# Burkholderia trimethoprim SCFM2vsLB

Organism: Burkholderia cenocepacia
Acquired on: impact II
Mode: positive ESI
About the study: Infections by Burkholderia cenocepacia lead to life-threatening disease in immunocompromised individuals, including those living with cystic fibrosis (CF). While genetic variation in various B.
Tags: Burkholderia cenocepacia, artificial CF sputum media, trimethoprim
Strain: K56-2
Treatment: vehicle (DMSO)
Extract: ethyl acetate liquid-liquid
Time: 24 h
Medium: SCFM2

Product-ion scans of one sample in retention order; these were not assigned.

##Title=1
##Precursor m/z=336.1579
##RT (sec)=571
# mz | RelativeIntensity
81.0701 | 4
124.1123 | 45
136.0524 | 100
138.0497 | 19
336.1573 | 47

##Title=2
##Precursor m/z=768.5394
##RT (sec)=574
# mz | RelativeIntensity
376.2595 | 43
393.2867 | 11
395.2339 | 4
395.7355 | 1
398.2415 | 100
404.2394 | 2
582.8577 | 4

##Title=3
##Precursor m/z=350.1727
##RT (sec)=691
# mz | RelativeIntensity
81.0693 | 5
124.1120 | 43
136.0524 | 100
138.0498 | 19
350.1731 | 41

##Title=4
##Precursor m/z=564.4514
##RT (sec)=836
# mz | RelativeIntensity
133.0653 | 5
223.0999 | 5
237.1157 | 4
265.1832 | 6
283.1952 | 12
295.2244 | 23
311.1903 | 17
329.2005 | 15
428.3333 | 100
430.3365 | 3
495.3339 | 3

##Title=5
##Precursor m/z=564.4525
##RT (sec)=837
# mz | RelativeIntensity
71.0860 | 2
85.1014 | 3
125.0964 | 1
156.0982 | 2
209.0853 | 2
223.1012 | 5
241.1132 | 4
265.1838 | 6
283.1955 | 11
295.2248 | 28
301.2063 | 6
311.1896 | 14
329.1999 | 10
347.2105 | 6
428.3332 | 100
453.2898 | 4
509.3535 | 2

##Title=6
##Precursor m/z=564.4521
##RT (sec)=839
# mz | RelativeIntensity
85.1018 | 3
111.1168 | 2
209.0845 | 3
237.1162 | 5
265.1843 | 6
283.1953 | 10
295.2250 | 26
301.2092 | 7
311.1896 | 18
329.2014 | 10
428.3332 | 100
453.2857 | 3

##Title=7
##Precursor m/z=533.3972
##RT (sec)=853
# mz | RelativeIntensity
83.0858 | 5
112.0286 | 30
121.0337 | 3
131.0017 | 9
191.1190 | 2
200.1254 | 4
223.0494 | 15
237.1436 | 9
307.1946 | 29
325.2051 | 27
362.2577 | 100
533.3958 | 33

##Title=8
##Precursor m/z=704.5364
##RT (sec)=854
# mz | RelativeIntensity
237.1432 | 11
307.1951 | 3
325.2056 | 2
362.2581 | 34
365.2662 | 100
381.2318 | 2
533.3956 | 22

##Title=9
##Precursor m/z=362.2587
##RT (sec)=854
# mz | RelativeIntensity
81.0702 | 11
95.0860 | 17
112.0288 | 82
131.0018 | 84
223.0496 | 24
237.1447 | 23
307.1953 | 84
325.2051 | 60
362.2584 | 100

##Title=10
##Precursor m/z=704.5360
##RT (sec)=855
# mz | RelativeIntensity
112.0285 | 1
237.1435 | 12
251.2367 | 1
307.1945 | 3
325.2065 | 2
341.2369 | 1
362.2585 | 34
365.2664 | 100
381.2304 | 2
533.3954 | 20

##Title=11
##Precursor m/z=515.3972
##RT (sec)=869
# mz | RelativeIntensity
71.0859 | 2
85.1020 | 3
112.0285 | 100
223.0502 | 30
231.1443 | 31
295.1956 | 8
350.2581 | 79
515.3954 | 23

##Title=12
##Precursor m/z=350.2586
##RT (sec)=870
# mz | RelativeIntensity
71.0857 | 7
95.0856 | 8
112.0285 | 100
131.0021 | 81
231.1438 | 37
350.2582 | 70

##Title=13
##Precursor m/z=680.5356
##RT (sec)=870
# mz | RelativeIntensity
112.0288 | 8
115.0870 | 1
231.1438 | 41
350.2588 | 57
353.2668 | 100
387.2430 | 3
515.3964 | 29

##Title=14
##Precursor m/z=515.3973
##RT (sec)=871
# mz | RelativeIntensity
95.0860 | 3
112.0285 | 100
131.0023 | 10
223.0501 | 32
295.1942 | 11
350.2583 | 80
515.3962 | 20

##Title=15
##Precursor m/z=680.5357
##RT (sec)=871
# mz | RelativeIntensity
112.0283 | 9
115.0871 | 3
231.1439 | 41
350.2588 | 51
353.2673 | 100
515.3961 | 32

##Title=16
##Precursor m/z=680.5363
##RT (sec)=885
# mz | RelativeIntensity
115.0875 | 2
231.1436 | 7
240.1489 | 1
350.2588 | 43
353.2666 | 100
515.3958 | 17

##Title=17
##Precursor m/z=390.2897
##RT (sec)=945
# mz | RelativeIntensity
69.0695 | 13
112.0285 | 89
131.0022 | 69
223.0511 | 21
335.2263 | 71
353.2380 | 72
390.2892 | 100

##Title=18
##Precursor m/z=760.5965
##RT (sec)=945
# mz | RelativeIntensity
251.1595 | 6
335.2259 | 2
353.2362 | 2
362.2580 | 1
390.2899 | 29
393.2979 | 100
575.4426 | 22

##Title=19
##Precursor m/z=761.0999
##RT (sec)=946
# mz | RelativeIntensity
251.1594 | 2
335.2264 | 1
390.2897 | 14
393.2975 | 100
575.4424 | 11

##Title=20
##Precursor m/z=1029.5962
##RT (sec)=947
# mz | RelativeIntensity
393.2984 | 12
656.2781 | 2
659.2867 | 100
660.2902 | 34
841.9313 | 11
1027.0878 | 10
1029.5897 | 22

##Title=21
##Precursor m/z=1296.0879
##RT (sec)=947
# mz | RelativeIntensity
637.3055 | 9
659.2865 | 100
660.2905 | 36
975.4549 | 4
977.9347 | 16
1293.5981 | 6

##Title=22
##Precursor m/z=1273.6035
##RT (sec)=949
# mz | RelativeIntensity
581.2432 | 14
637.3060 | 100
638.3090 | 34
1273.6014 | 32

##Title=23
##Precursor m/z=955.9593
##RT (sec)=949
# mz | RelativeIntensity
525.1803 | 3
581.2430 | 32
637.3053 | 100

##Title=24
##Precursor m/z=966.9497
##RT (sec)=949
# mz | RelativeIntensity
581.2438 | 36
637.3053 | 100
648.2982 | 2
654.3298 | 5
659.2875 | 79
966.9456 | 55

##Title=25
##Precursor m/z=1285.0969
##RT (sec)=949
# mz | RelativeIntensity
581.2434 | 12
637.3060 | 100
659.2867 | 66
966.9434 | 9
1273.6010 | 38
1285.0925 | 17

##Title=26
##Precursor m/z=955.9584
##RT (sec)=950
# mz | RelativeIntensity
525.1810 | 3
581.2428 | 33
637.3052 | 100

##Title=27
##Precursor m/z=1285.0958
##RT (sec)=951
# mz | RelativeIntensity
581.2430 | 11
637.3052 | 100
654.3318 | 2
659.2875 | 68
966.4426 | 10
1273.6010 | 33
1285.0933 | 18

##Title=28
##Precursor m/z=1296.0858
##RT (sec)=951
# mz | RelativeIntensity
637.3056 | 5
659.2874 | 100
660.2906 | 34
661.2944 | 7
677.2985 | 1
975.4568 | 2
977.9362 | 15
1293.5857 | 4
1294.0922 | 2

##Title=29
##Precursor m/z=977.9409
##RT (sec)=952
# mz | RelativeIntensity
637.3058 | 7
654.3315 | 2
659.2869 | 100
660.2906 | 35
677.2979 | 1
975.4487 | 3
977.9362 | 56

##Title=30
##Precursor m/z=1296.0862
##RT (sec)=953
# mz | RelativeIntensity
637.3062 | 7
659.2880 | 100
660.2916 | 35
661.2943 | 7
677.2986 | 1
975.4573 | 2
977.9363 | 16
1293.5992 | 4

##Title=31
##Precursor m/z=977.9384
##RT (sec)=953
# mz | RelativeIntensity
581.2419 | 1
637.3051 | 8
659.2870 | 100
660.2906 | 34
677.2963 | 1
975.4567 | 4
977.9358 | 57

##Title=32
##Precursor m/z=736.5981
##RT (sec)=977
# mz | RelativeIntensity
245.1593 | 4
378.2900 | 38
381.2979 | 100
557.4423 | 18

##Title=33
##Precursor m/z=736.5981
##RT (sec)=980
# mz | RelativeIntensity
245.1593 | 3
378.2895 | 35
381.2977 | 100
557.4421 | 17
734.5312 | 1

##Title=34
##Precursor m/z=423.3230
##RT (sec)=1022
# mz | RelativeIntensity
70.0650 | 3
199.0535 | 14
201.0696 | 4
423.3225 | 100

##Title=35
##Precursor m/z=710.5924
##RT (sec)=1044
# mz | RelativeIntensity
276.2335 | 14
294.2432 | 100
692.5809 | 33
710.5906 | 3

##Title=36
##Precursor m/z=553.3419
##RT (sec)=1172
# mz | RelativeIntensity
371.1017 | 3
497.2793 | 23
553.3402 | 100

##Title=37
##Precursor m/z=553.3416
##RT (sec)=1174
# mz | RelativeIntensity
223.0652 | 4
441.2180 | 14
497.2787 | 24
553.3411 | 100
